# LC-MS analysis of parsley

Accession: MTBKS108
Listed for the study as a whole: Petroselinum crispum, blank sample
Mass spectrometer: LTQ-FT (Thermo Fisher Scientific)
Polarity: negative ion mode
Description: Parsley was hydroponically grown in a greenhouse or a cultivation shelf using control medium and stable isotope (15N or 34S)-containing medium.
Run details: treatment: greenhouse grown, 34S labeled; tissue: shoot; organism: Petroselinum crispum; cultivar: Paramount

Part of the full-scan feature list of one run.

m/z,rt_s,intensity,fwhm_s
509.187,1557,1.4e4,30
497.223,1557,1.2e4,25
538.108,1564,1.3e5,68
387.093,1564,1.2e5,24
536.112,1564,3.3e4,47
297.119,1564,2.3e4,29
479.176,1564,1.7e4,54
763.228,1564,1.0e4,17
639.216,1564,1.0e4,24
339.130,1569,1.3e5,22
385.135,1569,8.0e4,22
477.125,1569,3.5e4,73
455.141,1569,2.9e4,22
491.140,1569,2.5e4,35
729.244,1569,1.1e4,35
341.146,1574,1.0e4,42
375.129,1579,5.5e4,32
439.146,1579,3.4e4,28
422.138,1579,1.9e4,32
357.121,1579,1.5e4,42
317.088,1585,1.0e4,25
279.091,1596,2.5e4,18
343.107,1596,2.0e4,18
483.082,1596,1.2e4,59
393.177,1600,4.1e4,20
381.129,1600,2.1e4,15
460.147,1600,1.3e4,18
481.087,1600,1.2e4,59
425.166,1603,1.4e4,22
265.093,1606,2.5e4,21
329.088,1606,2.4e4,21
422.092,1606,1.7e4,13
562.119,1612,2.1e4,11
457.156,1612,2.0e4,18
369.141,1612,1.2e4,22
389.109,1621,1.1e5,16
541.213,1621,4.5e4,31
297.119,1621,2.0e4,16
753.281,1621,1.4e4,21
551.161,1621,1.2e4,16
